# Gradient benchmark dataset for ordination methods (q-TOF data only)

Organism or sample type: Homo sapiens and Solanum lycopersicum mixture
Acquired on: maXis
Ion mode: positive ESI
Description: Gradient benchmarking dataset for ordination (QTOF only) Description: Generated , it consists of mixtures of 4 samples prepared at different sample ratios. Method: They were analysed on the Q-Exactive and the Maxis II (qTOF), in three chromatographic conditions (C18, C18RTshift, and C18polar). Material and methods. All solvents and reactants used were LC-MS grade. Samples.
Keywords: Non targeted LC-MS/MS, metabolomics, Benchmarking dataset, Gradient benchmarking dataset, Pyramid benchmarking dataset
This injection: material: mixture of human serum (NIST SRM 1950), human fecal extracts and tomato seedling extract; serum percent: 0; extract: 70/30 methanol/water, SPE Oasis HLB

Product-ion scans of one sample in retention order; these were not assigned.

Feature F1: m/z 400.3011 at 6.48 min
95.0852=14%
115.9633=15%
123.0441=100%
131.0483=21%
133.9723=14%
137.0594=74%
147.1155=14%
151.0708=13%
161.1315=16%
163.0755=24%
177.0912=61%
189.0918=14%
191.1074=30%
299.2009=14%

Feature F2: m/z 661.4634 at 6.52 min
119.0831=4%
147.1157=4%
183.1464=9%
207.1004=4%
229.1553=100%
230.1582=18%
307.2264=6%
335.2245=4%
337.2797=5%
341.1907=4%
397.2754=4%
413.1772=6%
491.2625=16%
492.2695=11%

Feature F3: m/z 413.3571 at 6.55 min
109.1010=5%
111.1183=5%
123.0787=5%
123.1164=5%
135.0786=14%
149.0916=6%
151.0748=100%
152.0786=12%
176.0857=5%
177.0898=16%
191.1064=50%
192.1095=8%
203.1112=5%
205.1241=18%

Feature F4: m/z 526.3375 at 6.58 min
98.9843=8%
106.0505=6%
155.0095=12%
173.0210=11%
267.2692=6%
308.2939=3%
341.3058=100%
342.3099=27%
354.3012=10%
355.3037=4%

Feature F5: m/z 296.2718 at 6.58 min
110.0599=35%
110.0959=6%
156.1751=6%
158.1895=18%
161.0099=8%
174.9869=6%
186.2220=31%
250.2531=26%
251.2579=6%
257.1410=9%
275.1546=13%
278.2141=5%
278.2498=100%
279.2482=17%

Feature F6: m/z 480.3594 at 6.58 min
98.9831=7%
149.0952=6%
155.0120=17%
165.0913=33%
166.0967=8%
170.9809=6%
217.1176=4%
239.1324=14%
257.1429=18%
275.1531=100%
276.1574=21%
293.1622=28%
319.2580=9%
435.1904=6%

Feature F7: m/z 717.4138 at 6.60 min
189.1256=13%
249.1087=10%
268.2261=14%
297.0615=11%
297.1282=12%
307.2287=24%
326.1623=10%
361.1731=14%
467.1896=49%
491.2649=100%
492.2672=27%
555.2646=11%
615.2751=10%
685.2884=18%

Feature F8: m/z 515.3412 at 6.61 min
101.0307=42%
133.1007=48%
134.0474=41%
176.9940=40%
181.0844=43%
199.1522=63%
201.1653=38%
218.9955=38%
251.0263=45%
275.1690=37%
337.2059=41%
415.2113=57%
473.2554=58%
513.3476=100%

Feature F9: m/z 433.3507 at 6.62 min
107.0844=4%
145.0994=5%
147.1179=12%
149.1314=5%
159.1167=8%
161.1317=53%
162.1361=5%
163.1113=4%
255.2118=43%
256.2141=10%
273.2218=100%
274.2257=14%
357.2761=4%
415.3195=11%

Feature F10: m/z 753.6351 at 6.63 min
135.1162=7%
149.1325=11%
163.1484=9%
177.1632=7%
181.1221=5%
195.1387=12%
209.1531=7%
245.2276=5%
249.1856=10%
263.2005=8%
323.2739=11%
341.2847=18%
359.2951=100%
360.2986=27%

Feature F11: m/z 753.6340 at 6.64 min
135.1168=7%
149.1321=11%
163.1479=9%
177.1637=7%
181.1229=5%
195.1380=13%
209.1546=8%
223.1704=5%
249.1853=9%
263.2011=8%
323.2740=12%
341.2849=16%
359.2948=100%
360.2987=26%

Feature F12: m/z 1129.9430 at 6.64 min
195.1381=3%
323.2739=5%
341.2844=14%
342.2874=3%
359.2948=100%
360.2981=24%

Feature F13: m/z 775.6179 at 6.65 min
359.2950=14%
360.2973=4%
399.2877=100%
400.2906=26%
401.2960=4%
433.2634=4%

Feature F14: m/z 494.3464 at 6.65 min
98.9831=46%
107.0847=7%
155.0099=100%
173.0241=8%
184.0740=6%
229.0509=6%
322.3128=12%
331.0821=17%
353.2436=4%
353.3078=78%
354.3099=27%
433.2629=6%
451.2770=12%
455.3216=5%

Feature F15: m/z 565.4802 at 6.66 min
109.1004=12%
121.1015=13%
135.1164=25%
149.1327=32%
163.1474=18%
177.1649=15%
195.1377=27%
209.1543=13%
249.1860=19%
263.2007=15%
323.2740=28%
341.2836=18%
359.2944=100%
360.2989=28%

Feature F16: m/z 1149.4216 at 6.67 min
341.2829=9%
357.2795=7%
359.2953=100%
360.3002=25%
399.2878=79%
400.2915=14%
736.5547=5%
755.5287=33%
756.5300=16%
757.5396=6%
773.5392=21%
774.5404=10%
775.5413=4%
791.5462=5%

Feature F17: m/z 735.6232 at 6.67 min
135.1164=8%
149.1324=19%
163.1467=11%
177.1641=10%
181.1210=8%
195.1376=21%
209.1529=12%
249.1843=11%
263.2029=9%
277.2147=7%
323.2744=24%
341.2835=16%
359.2939=100%
360.2968=21%

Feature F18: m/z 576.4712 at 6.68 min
135.1160=21%
149.1322=39%
189.1616=30%
195.1404=27%
249.1876=19%
260.0574=20%
263.1992=21%
323.2777=19%
359.2938=57%
360.3029=26%
381.2803=19%
399.2894=100%
400.2855=27%
401.2924=17%

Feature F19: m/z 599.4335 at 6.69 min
145.1041=11%
147.0801=10%
151.0742=10%
157.0990=9%
163.1104=9%
165.0907=67%
203.1431=38%
211.1450=10%
221.1540=100%
222.1554=12%
227.0678=9%
247.1693=18%
287.1955=14%
419.2958=9%

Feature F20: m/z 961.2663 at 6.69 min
163.1496=11%
341.2993=21%
357.2829=13%
359.2945=100%
360.3011=28%
399.2901=54%
400.2890=14%
415.2520=9%
433.2566=13%
451.2654=9%
755.5318=37%
756.5352=21%
773.5414=20%
774.5421=16%

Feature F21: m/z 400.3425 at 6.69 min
95.0845=32%
107.0850=43%
109.1005=54%
121.1008=44%
123.1157=30%
135.1160=100%
147.1151=33%
149.1321=81%
163.1488=48%
189.1646=36%
195.1386=33%
249.1859=30%
323.2730=49%
359.2938=46%

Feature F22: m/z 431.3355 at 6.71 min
133.1005=38%
147.1180=51%
149.0958=57%
151.0757=71%
173.1315=51%
185.1329=40%
187.1484=71%
255.2115=75%
273.2213=87%
281.2283=41%
299.2361=100%
395.2986=61%
413.3044=60%
429.3179=94%

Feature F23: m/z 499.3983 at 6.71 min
98.9818=8%
155.0075=17%
184.0721=13%
204.0024=8%
218.9948=9%
337.2758=9%
415.2503=19%
433.2610=24%
451.2287=8%
451.2721=90%
452.2823=8%
469.3666=100%
470.3693=36%
497.3576=34%

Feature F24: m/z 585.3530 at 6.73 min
99.0470=7%
109.0261=5%
109.0996=16%
121.1017=9%
123.1152=14%
127.0406=10%
137.1318=9%
155.0679=7%
249.2594=7%
267.2667=28%
268.2700=13%
285.2802=9%
341.3051=100%
342.3044=23%

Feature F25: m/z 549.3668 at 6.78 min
180.1017=19%
229.1683=5%
255.1537=3%
257.1651=100%
258.1677=21%
422.2431=5%
423.2503=3%

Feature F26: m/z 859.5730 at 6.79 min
93.0684=53%
128.1093=55%
151.1502=54%
169.0245=58%
181.1207=68%
255.1615=64%
313.2740=52%
400.3155=71%
413.3788=64%
429.2414=66%
437.1853=100%
441.3366=75%
471.3492=51%

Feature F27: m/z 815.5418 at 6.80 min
166.0868=100%
217.0812=48%
227.1266=52%
229.1063=46%
283.0179=66%
290.0240=49%
357.2313=57%
367.2101=49%
471.3477=56%
622.0605=56%
653.2972=76%
813.5462=52%

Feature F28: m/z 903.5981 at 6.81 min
99.0266=13%
166.0957=13%
169.0396=14%
353.1998=20%
409.2829=13%
425.2901=13%
455.2917=14%
458.3388=13%
469.2321=15%
471.3478=100%
472.3532=27%
510.1707=19%
527.2156=13%
622.0496=16%

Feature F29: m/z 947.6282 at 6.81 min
151.1150=28%
155.0701=41%
471.3419=100%
495.3521=39%
497.3173=98%
497.3704=42%
498.3329=55%
499.3383=65%
499.3800=51%
500.3085=37%
501.3578=82%
513.3239=30%
515.2779=30%
518.2288=29%

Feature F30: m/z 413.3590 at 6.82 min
109.0988=5%
123.0793=7%
135.0787=4%
151.0750=100%
152.0764=9%
165.0911=5%
173.0936=3%
177.0902=13%
191.1060=48%
192.1116=7%
205.1218=15%

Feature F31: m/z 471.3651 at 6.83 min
79.0502=17%
93.0704=28%
121.0660=19%
156.9637=30%
163.1431=17%
165.0869=18%
177.1342=17%
187.1530=16%
215.1847=21%
271.2107=20%
321.2747=100%
322.2833=31%
423.2475=19%
469.3335=44%

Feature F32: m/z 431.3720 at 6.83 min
95.0859=6%
147.1162=11%
151.0754=100%
152.0807=6%
161.1329=58%
162.1353=6%
173.1327=6%
191.1064=31%
205.1233=9%
253.1959=25%
255.2098=6%
271.2057=37%
289.2162=66%
290.2181=11%

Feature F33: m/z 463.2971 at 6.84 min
105.0699=13%
111.0435=11%
135.1154=12%
149.0968=100%
150.0992=19%
151.0762=13%
155.0072=13%
161.1339=13%
189.1331=17%
204.9767=11%
337.2777=22%
338.2829=14%
460.7689=11%
463.2988=42%

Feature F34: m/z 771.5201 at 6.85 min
155.0720=38%
162.0261=25%
167.0726=76%
213.1470=25%
397.2761=96%
398.2769=24%
403.3546=28%
415.2820=100%
416.2831=30%
445.3653=23%
504.3731=23%
608.4514=22%
623.4059=45%
624.4141=28%

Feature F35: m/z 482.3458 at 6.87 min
98.9832=3%
109.0994=4%
133.1014=4%
155.0106=14%
187.1502=7%
233.1502=3%
310.3120=18%
311.3178=6%
341.3056=100%
342.3065=25%
343.3112=4%

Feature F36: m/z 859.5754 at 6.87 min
112.9995=42%
149.0943=57%
205.2026=47%
215.1462=54%
217.1039=45%
292.2345=45%
318.1556=46%
341.3096=100%
419.2553=43%
429.2985=45%
441.1956=43%
441.3375=73%
447.2445=43%
520.2664=55%

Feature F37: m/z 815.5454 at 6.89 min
397.2670=67%
398.2703=64%
441.3353=93%
449.2576=67%
484.3347=72%
487.3796=100%

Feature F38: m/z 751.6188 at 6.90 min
135.1163=6%
147.1167=5%
149.1312=4%
161.1330=7%
235.1686=4%
243.2113=4%
321.2562=5%
339.2685=25%
340.2730=9%
357.2791=100%
358.2832=27%
359.2924=9%
375.2889=19%
376.2943=6%

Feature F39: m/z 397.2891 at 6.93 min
96.0820=50%
107.0871=63%
121.1038=100%
133.0991=54%
135.1179=97%
145.0123=53%
155.0691=50%
161.1276=54%
163.1473=58%
169.0207=63%
175.1459=54%
191.1087=62%
255.2049=52%
391.2209=54%

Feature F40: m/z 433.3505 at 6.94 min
145.1011=4%
147.1165=11%
159.1159=8%
161.1319=15%
173.1324=7%
199.1472=3%
255.2111=100%
256.2150=19%
273.2219=64%
274.2253=14%
357.2799=6%
415.3199=9%

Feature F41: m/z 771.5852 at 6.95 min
397.2720=100%
398.2755=25%
399.2783=4%

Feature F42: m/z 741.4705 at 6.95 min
357.2816=35%
683.4372=100%
684.4410=44%

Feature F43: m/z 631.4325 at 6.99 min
103.0379=100%
121.0575=26%
131.0778=14%
135.0806=17%
147.0827=13%
163.1140=14%
165.0913=41%
177.1098=19%
201.1227=18%
207.1353=14%
247.2066=100%
248.2067=22%
291.2291=68%
292.2333=32%

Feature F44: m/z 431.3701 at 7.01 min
123.0790=3%
149.0932=3%
151.0752=100%
152.0786=12%
173.0964=4%
177.0921=17%
191.1066=60%
192.1123=6%
205.1202=17%
255.2101=3%

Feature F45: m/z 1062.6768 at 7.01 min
104.1059=85%
155.0499=29%
155.0708=60%
299.1068=30%
333.2336=29%
524.3648=100%
546.3589=39%
619.2675=52%
644.0142=30%

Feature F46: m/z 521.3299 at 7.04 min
104.1067=18%
124.9976=4%
184.0727=100%
222.0597=4%
463.3055=4%
506.3585=4%

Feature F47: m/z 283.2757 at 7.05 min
81.0690=18%
91.0524=29%
93.0681=38%
95.0862=46%
97.0633=25%
97.0990=19%
107.0853=100%
109.1003=37%
111.0791=31%
121.1018=82%
125.0960=19%
135.1154=70%
149.1320=39%
191.1781=17%

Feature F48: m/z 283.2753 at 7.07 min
93.0690=65%
95.0853=71%
97.0646=44%
97.1008=31%
107.0852=100%
109.1004=54%
111.0806=29%
121.1005=95%
125.0957=27%
135.1163=93%
139.1125=24%
149.1329=43%
163.1486=29%
177.1624=19%

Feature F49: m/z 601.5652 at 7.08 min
135.1166=17%
139.1116=15%
149.1325=19%
153.1275=16%
163.1484=17%
167.1434=16%
177.1637=16%
181.1589=16%
195.1749=14%
247.2427=75%
248.2461=16%
265.2531=100%
266.2566=20%
283.2637=67%

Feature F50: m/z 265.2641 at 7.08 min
91.0534=27%
93.0693=71%
95.0849=63%
97.0644=50%
105.0700=24%
107.0855=83%
109.1007=56%
111.0809=37%
121.1018=100%
123.1152=19%
135.1164=85%
149.1327=34%
163.1484=28%
247.2427=35%

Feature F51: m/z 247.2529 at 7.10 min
91.0511=33%
93.0677=50%
94.0735=9%
95.0854=28%
105.0666=9%
107.0847=100%
121.1004=72%
135.1162=51%
136.1222=9%
149.1346=30%
163.1478=9%
177.1662=8%
178.1676=8%
191.1799=10%

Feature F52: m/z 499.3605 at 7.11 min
187.0732=8%
195.0998=4%
317.2451=10%
318.2479=3%
335.2572=100%
336.2592=28%
480.3206=13%
481.3287=80%
482.3328=25%
483.3318=5%
497.3461=4%

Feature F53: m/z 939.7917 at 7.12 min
339.2210=12%
357.2318=51%
358.2358=10%
375.2426=22%
376.2447=5%
639.4877=100%
640.4917=37%
641.4941=8%

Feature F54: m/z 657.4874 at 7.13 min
189.0061=15%
203.0229=13%
215.0597=8%
271.0843=13%
289.0937=8%
299.1144=14%
335.1659=8%
336.1761=9%
337.1805=39%
339.1833=21%
355.1926=100%
356.1963=21%
357.1956=14%
373.1970=7%

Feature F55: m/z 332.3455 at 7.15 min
91.0541=55%
119.0816=6%
240.2699=100%
241.2717=19%

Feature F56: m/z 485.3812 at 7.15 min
133.1014=13%
137.1372=13%
149.0923=14%
161.1305=16%
175.1491=18%
185.1345=12%
187.1447=12%
189.1684=28%
201.1638=21%
235.1640=11%
247.1688=15%
321.2784=100%
322.2820=14%
423.3294=13%

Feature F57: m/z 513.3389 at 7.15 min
98.9841=9%
155.0105=19%
173.0196=5%
247.0562=4%
278.1155=3%
285.2769=4%
339.2200=4%
341.3055=100%
342.3069=24%
343.3094=6%
375.2422=3%

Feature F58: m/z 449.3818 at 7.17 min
112.9970=4%
123.0792=6%
151.0754=100%
152.0782=7%
165.0900=7%
169.0255=4%
176.0836=4%
177.0906=8%
190.0941=4%
191.1061=36%
192.1090=4%
205.1205=13%
339.2919=6%

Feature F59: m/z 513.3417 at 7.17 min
98.9846=6%
109.0843=5%
131.0835=4%
138.9893=4%
155.0119=10%
170.0680=4%
173.0191=11%
173.0827=4%
204.0494=4%
283.2644=5%
341.3078=100%
342.3067=30%
511.3489=9%
513.3459=12%

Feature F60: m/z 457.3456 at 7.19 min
159.1153=16%
165.0911=100%
177.0924=15%
179.0694=16%
187.1507=16%
203.1022=24%
205.1192=26%
227.1711=15%
321.2795=37%
322.2758=14%
339.2122=27%
357.2347=16%
455.2362=17%
455.3284=32%

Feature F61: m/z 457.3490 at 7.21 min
131.0854=11%
137.0600=29%
147.1153=13%
149.0984=28%
165.0915=100%
217.2032=13%
218.9919=12%
253.1963=19%
271.2080=19%
272.2084=18%
321.2776=75%
322.2791=25%
415.3157=14%
455.3173=17%

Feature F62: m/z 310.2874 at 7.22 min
80.0514=4%
110.0578=21%
124.0784=7%
138.0881=5%
195.0971=4%
208.1720=5%
208.1904=4%
240.2731=6%
250.2161=5%
264.2665=23%
265.2757=10%
274.2516=4%
292.2633=100%
293.2672=41%

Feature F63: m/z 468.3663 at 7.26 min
95.0849=7%
109.1010=7%
121.1001=8%
149.0945=6%
175.1491=8%
177.1618=15%
189.1342=6%
189.1597=7%
243.2063=6%
294.3163=100%
295.3172=14%
312.3253=16%
313.3333=8%
466.3327=6%

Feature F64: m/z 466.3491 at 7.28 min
155.0104=6%
165.0912=9%
294.3151=100%
295.3197=25%
312.3257=21%
313.3321=5%
392.2909=4%
448.3177=4%

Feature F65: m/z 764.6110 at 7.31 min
185.0711=7%
294.3155=78%
295.3193=22%
312.3306=28%
313.3276=7%
321.2379=24%
392.3001=11%
448.3195=27%
449.3231=18%
465.3299=7%
466.3286=100%
467.3326=41%
468.3399=11%
469.3278=7%

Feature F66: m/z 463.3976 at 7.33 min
137.0964=3%
164.0832=4%
165.0911=100%
166.0948=10%
205.1231=9%
294.3169=18%
312.3272=3%
426.3522=5%

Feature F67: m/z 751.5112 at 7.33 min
151.0726=39%
181.1202=41%
321.2359=100%
339.2275=42%
363.2926=39%
455.2990=35%
485.3558=35%
505.2989=35%
520.0499=38%
608.4301=36%
693.4658=62%
748.4323=36%

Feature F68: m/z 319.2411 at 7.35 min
93.0716=5%
109.0994=6%
119.0867=5%
122.0702=6%
137.0968=23%
149.9948=3%
165.0909=100%
166.0927=15%
190.0979=4%
205.1217=12%
224.8907=3%

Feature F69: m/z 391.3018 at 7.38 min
109.0663=6%
137.0589=100%
137.0927=6%
138.0629=9%
151.0735=4%
163.0737=17%
164.0785=5%
165.0912=29%
166.0925=4%
177.0902=73%
178.0952=8%
191.1073=27%
192.1086=6%
205.1216=5%

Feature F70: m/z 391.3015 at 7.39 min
109.0638=9%
137.0591=100%
138.0639=13%
149.0938=3%
162.0685=3%
163.0755=14%
165.0913=16%
177.0913=70%
178.0933=7%
191.1063=25%

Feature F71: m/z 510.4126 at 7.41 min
86.0981=11%
98.9858=6%
104.1069=75%
124.9991=21%
135.1124=4%
155.0094=15%
184.0736=100%
185.0749=4%
186.0798=4%
234.1806=3%
256.2652=5%
292.2922=3%
329.1991=8%
331.2053=4%

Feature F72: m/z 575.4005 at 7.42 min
133.0963=5%
149.1276=5%
353.3112=5%
517.2785=5%
517.3071=6%
517.3710=100%
518.3806=21%
519.3886=12%
521.2407=5%

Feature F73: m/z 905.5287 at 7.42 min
155.0083=7%
426.3468=6%
440.2677=6%
440.3152=24%
441.2610=6%
441.3174=20%
442.1794=9%
443.3328=100%
444.3408=17%
484.3562=28%
485.3611=19%
627.2562=9%
681.3501=19%
682.3486=7%

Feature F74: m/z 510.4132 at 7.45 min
104.1064=77%
105.1132=10%
124.9998=30%
126.0030=5%
155.0105=11%
165.0925=8%
181.0246=15%
184.0740=100%
185.0730=12%
191.1060=5%
240.1000=14%
241.1042=6%
283.2669=7%
508.3769=28%

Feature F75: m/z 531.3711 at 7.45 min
91.0550=35%
101.0424=26%
104.1021=37%
107.1020=33%
166.0996=27%
184.0945=28%
284.1143=30%
468.1224=33%
471.2969=28%
473.3495=100%
474.3514=59%
499.3606=27%
529.3455=84%

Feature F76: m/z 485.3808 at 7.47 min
186.0629=3%
187.0706=4%
227.1025=4%
321.2768=100%
322.2802=24%
323.2798=3%
483.3503=3%

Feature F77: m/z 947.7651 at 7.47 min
321.2790=4%
483.3451=4%
484.3535=79%
485.3592=100%
486.3629=28%
487.3663=4%

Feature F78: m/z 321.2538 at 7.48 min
91.0539=62%
120.0924=61%
137.0606=100%
183.0329=90%
190.1049=62%
193.1149=66%
211.0725=67%
217.1103=70%
219.1216=85%
223.0771=65%
236.0893=65%

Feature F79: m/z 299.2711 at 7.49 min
81.0692=22%
91.0542=38%
93.0695=23%
95.0840=72%
105.0692=37%
107.0843=59%
109.1002=75%
119.0848=24%
123.1159=100%
133.1011=39%
137.1329=18%
141.1280=55%
147.1155=24%
161.1312=27%

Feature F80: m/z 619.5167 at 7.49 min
321.2408=100%
322.2442=21%
540.0079=3%

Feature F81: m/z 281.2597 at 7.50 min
81.0685=55%
91.0531=32%
93.0680=22%
95.0841=100%
105.0695=69%
107.0841=71%
108.0893=18%
109.0997=82%
119.0842=39%
121.1012=46%
123.1159=50%
133.1004=50%
135.1149=16%
147.1178=28%

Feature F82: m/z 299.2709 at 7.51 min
81.0692=34%
91.0540=25%
95.0844=100%
105.0693=45%
107.0841=57%
109.0998=75%
119.0856=35%
121.0992=17%
123.1166=68%
133.0999=35%
141.1271=48%
147.1173=25%
183.1762=18%
245.2276=23%

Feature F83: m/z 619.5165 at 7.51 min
321.2401=100%
322.2432=21%

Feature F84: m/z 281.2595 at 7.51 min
79.0532=19%
81.0700=40%
91.0533=47%
93.0688=32%
95.0846=100%
105.0698=73%
107.0846=49%
109.1002=52%
110.1040=15%
119.0848=39%
121.0999=19%
123.1161=30%
133.1003=36%
147.1165=24%

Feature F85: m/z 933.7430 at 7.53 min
337.2055=5%
355.2157=28%
356.2195=5%
373.2268=15%
635.4557=100%
636.4584=38%
637.4615=8%

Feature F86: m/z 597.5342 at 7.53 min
97.1003=4%
111.1163=4%
123.1159=8%
141.1269=29%
179.1433=4%
235.2434=5%
245.2267=16%
253.2527=26%
254.2557=4%
263.2375=19%
281.2476=20%
282.2508=5%
299.2583=100%
300.2620=19%

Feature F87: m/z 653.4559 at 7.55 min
189.0063=11%
203.0211=12%
215.0587=31%
217.0532=10%
271.0844=19%
289.0947=17%
353.1793=15%
355.1767=12%
371.1891=100%
372.1918=25%
373.1900=56%
374.1906=12%
375.1863=19%
391.1993=13%

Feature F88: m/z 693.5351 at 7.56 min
95.0844=13%
141.0718=7%
271.0808=7%
321.2398=94%
322.2466=18%
355.2126=13%
375.1811=8%
395.2595=100%
396.2589=16%
397.2646=7%
540.0233=8%
602.0149=7%
657.4276=8%
691.4088=9%

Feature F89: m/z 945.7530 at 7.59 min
483.3456=5%
484.3535=100%
485.3595=85%
486.3631=18%

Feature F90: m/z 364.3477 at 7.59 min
95.0874=5%
184.1207=5%
280.3022=8%
294.3152=100%
295.3163=28%
337.2011=5%
339.2242=8%

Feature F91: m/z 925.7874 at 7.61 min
165.0910=100%
166.0948=10%
293.2825=3%
427.3564=4%
445.3695=18%
446.3739=5%
